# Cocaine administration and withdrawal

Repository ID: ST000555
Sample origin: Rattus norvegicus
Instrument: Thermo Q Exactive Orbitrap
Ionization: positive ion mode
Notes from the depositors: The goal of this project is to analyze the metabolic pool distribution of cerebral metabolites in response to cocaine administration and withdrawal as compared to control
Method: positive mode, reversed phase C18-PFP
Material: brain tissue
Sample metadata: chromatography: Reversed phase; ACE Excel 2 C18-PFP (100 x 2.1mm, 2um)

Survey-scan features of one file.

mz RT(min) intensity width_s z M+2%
674.7 3.00 4.1e4 9 - -
842.7 3.00 3.5e4 2 - -
833.1 3.00 3.4e4 5 - -
824.8 3.00 3.3e4 2 - -
966.8 3.00 3.3e4 2 - -
999.6 3.00 3.0e4 8 - -
346.2 3.01 7.3e4 2 - -
347.3 3.01 6.0e4 2 - -
572.5 3.01 3.9e4 2 - -
717.8 3.01 3.6e4 2 - -
462.3 3.01 3.5e4 2 - -
571.4 3.01 3.5e4 4 - -
890.4 3.01 3.3e4 4 1 -
856.7 3.01 2.8e4 7 - -
587.3 3.01 2.6e4 5 - -
897.2 3.02 5.2e4 4 - -
608.3 3.02 4.8e4 2 - -
225.2 3.02 3.7e4 4 - -
757.4 3.02 3.1e4 3 - -
576.5 3.02 2.9e4 3 - -
900.9 3.02 2.7e4 3 - -
759.7 3.02 2.7e4 5 - -
760.4 3.02 4.5e4 2 - -
584.4 3.02 3.7e4 6 - -
576.2 3.02 3.6e4 5 - -
833.9 3.02 3.6e4 7 - -
557.3 3.02 3.5e4 5 - -
791.9 3.02 3.4e4 4 - -
762.6 3.03 4.5e4 4 - -
616.3 3.03 4.3e4 7 - -
694.8 3.03 4.1e4 4 - -
697.4 3.03 3.7e4 4 - -
547.6 3.03 3.6e4 2 - -
847.0 3.03 3.5e4 4 1 -
358.3 3.03 3.3e4 2 - -
782.8 3.03 3.2e4 4 - -
964.7 3.03 3.1e4 4 - -
758.5 3.03 2.6e4 4 - -
548.5 3.04 9.3e4 2 - -
778.3 3.04 8.1e4 2 1 -
959.9 3.04 7.0e4 4 1 -
784.0 3.04 6.4e4 5 - -
211.2 3.04 6.1e4 5 - -
854.9 3.04 5.8e4 8 - -
780.5 3.04 5.5e4 3 - -
776.4 3.04 5.3e4 4 - -
692.9 3.04 5.3e4 6 - -
657.7 3.04 4.9e4 3 - -
704.8 3.04 3.2e4 6 - -
644.7 3.04 3.1e4 11 - -
627.1 3.04 3.0e4 4 - -
278.2 3.04 2.8e4 2 - -
811.1 3.04 1.1e5 2 - -
784.3 3.04 8.9e4 3 - -
775.0 3.04 6.9e4 5 - -
782.1 3.04 4.8e4 3 - -
867.1 3.04 4.1e4 4 - -
830.7 3.04 3.7e4 9 - -
820.9 3.04 3.6e4 6 - -
632.7 3.04 3.6e4 3 - -
800.8 3.04 3.1e4 5 - -
646.8 3.04 3.0e4 4 - -
639.3 3.05 7.4e4 3 - -
792.4 3.05 5.5e4 2 - -
550.5 3.05 4.8e4 3 1 -
842.2 3.05 4.4e4 3 - -
868.2 3.05 4.2e4 3 - -
825.5 3.05 4.1e4 6 - -
675.1 3.05 3.8e4 2 - -
332.2 3.05 3.7e4 2 - -
533.0 3.05 3.5e4 6 - -
100.2 3.05 3.3e4 26 - -
998.8 3.05 3.2e4 3 - -
831.3 3.05 3.0e4 3 - -
886.2 3.05 2.9e4 8 - -
972.5 3.05 2.8e4 4 - -
264.2 3.05 2.7e4 2 - -
980.7 3.06 9.9e4 3 - -
578.6 3.06 6.7e4 3 - -
777.7 3.06 4.0e4 3 - -
411.4 3.06 4.0e4 2 - -
731.1 3.06 3.3e4 6 - -
716.1 3.06 3.1e4 2 - -
751.6 3.06 2.9e4 4 - -
412.2 3.06 2.9e4 2 - -
719.8 3.06 2.7e4 4 - -
788.1 3.06 7.9e4 4 - -
619.9 3.06 6.6e4 3 1 -
348.2 3.06 6.6e4 5 - -
821.8 3.06 4.1e4 6 - -
789.6 3.06 4.1e4 9 - -
766.2 3.06 3.5e4 4 - -
838.7 3.06 3.4e4 5 - -
459.3 3.06 3.3e4 2 - -
599.3 3.06 2.9e4 2 - -
478.4 3.06 2.6e4 2 - -
536.0 3.06 2.6e4 4 - -
901.0 3.06 2.6e4 5 - -
877.7 3.07 5.9e4 2 - -
352.3 3.07 5.6e4 2 1 -
750.2 3.07 5.4e4 4 - -
776.1 3.07 5.0e4 7 - -
821.4 3.07 4.9e4 4 - -
622.7 3.07 4.5e4 4 - -
612.2 3.07 3.9e4 3 - -
481.4 3.07 3.6e4 2 - -
772.6 3.07 3.6e4 3 - -
618.7 3.07 3.5e4 12 - -
592.7 3.07 3.5e4 4 - -
781.4 3.07 3.5e4 6 - -
867.5 3.07 3.4e4 5 - -
860.4 3.07 3.4e4 9 - -
931.5 3.08 8.2e4 2 - -
702.4 3.08 5.7e4 5 - -
614.1 3.08 4.4e4 2 - -
899.3 3.08 4.1e4 2 - -
648.7 3.08 3.8e4 2 - -
802.6 3.08 3.8e4 7 - -
611.3 3.08 3.8e4 5 - -
778.2 3.08 2.9e4 2 - -
856.3 3.08 2.7e4 6 - -
753.2 3.08 1.0e5 6 - -
763.2 3.08 7.2e4 5 1 -
774.1 3.08 7.1e4 6 - -
658.4 3.08 4.7e4 3 - -
746.7 3.08 4.2e4 4 - -
839.2 3.08 4.0e4 4 1 -
878.3 3.08 3.9e4 4 - -
585.3 3.08 3.6e4 4 - -
786.9 3.08 3.2e4 2 - -
833.5 3.08 3.2e4 3 - -
858.0 3.08 2.6e4 2 - -
732.0 3.09 1.1e5 2 - -
171.0 3.09 8.9e4 4 - -
378.2 3.09 8.3e4 3 1 -
711.3 3.09 8.0e4 2 - -
753.6 3.09 6.5e4 5 - -
726.6 3.09 5.9e4 4 - -
799.8 3.09 5.6e4 2 - -
553.9 3.09 5.3e4 2 - -
826.8 3.09 4.7e4 5 - -
661.8 3.09 4.6e4 9 - -
745.6 3.09 4.4e4 3 - -
765.1 3.09 4.3e4 5 - -
852.4 3.09 3.9e4 3 - -
806.0 3.09 3.8e4 7 - -
633.1 3.09 3.4e4 4 - -
717.7 3.09 3.2e4 2 - -
995.2 3.09 3.2e4 2 - -
873.2 3.09 3.0e4 2 1 -
536.1 3.09 3.0e4 3 - -
988.7 3.09 3.0e4 3 - -
380.2 3.10 7.8e4 3 1 -
879.4 3.10 7.8e4 2 1 -
156.1 3.10 7.2e4 3 - -
810.5 3.10 6.8e4 3 - -
773.2 3.10 5.9e4 3 - -
642.4 3.10 4.6e4 2 - -
968.8 3.10 4.4e4 3 - -
808.1 3.10 4.3e4 3 - -
893.5 3.10 3.9e4 2 1 -
807.0 3.10 3.9e4 7 - -
737.8 3.10 3.8e4 5 - -
841.8 3.10 3.3e4 7 - -
645.7 3.10 3.3e4 2 - -
957.7 3.10 3.2e4 4 - -
128.2 3.10 3.0e4 8 - -
519.7 3.10 2.7e4 3 - -
283.2 3.10 2.6e4 3 - -
785.3 3.10 1.1e5 2 - -
727.0 3.10 1.1e5 3 - -
629.1 3.10 8.4e4 2 - -
138.2 3.10 8.0e4 3 - -
815.0 3.10 6.8e4 4 - -
711.9 3.10 6.5e4 5 - -
567.6 3.10 6.4e4 2 - -
647.6 3.10 6.4e4 2 - -
993.4 3.10 6.2e4 3 1 -
780.2 3.10 5.6e4 3 1 -
638.8 3.10 5.5e4 5 - -
864.7 3.10 5.4e4 4 1 -
448.4 3.10 5.0e4 2 - -
837.1 3.10 4.8e4 3 - -
890.6 3.10 4.8e4 2 1 -
683.5 3.10 4.1e4 5 - -
298.3 3.10 3.3e4 2 - -
703.0 3.10 3.2e4 2 - -
302.0 3.10 3.1e4 2 - -
816.3 3.10 2.9e4 2 - -
861.1 3.10 2.7e4 4 - -
665.2 3.10 2.6e4 4 - -
691.2 3.10 2.6e4 5 - -
798.0 3.11 1.0e5 2 - -
734.0 3.11 9.0e4 3 - -
659.3 3.11 7.4e4 4 - -
692.3 3.11 7.0e4 2 1 -
449.0 3.11 6.3e4 3 - -
155.1 3.11 6.1e4 25 - -
845.4 3.11 4.6e4 5 1 -
992.7 3.11 4.6e4 4 1 -
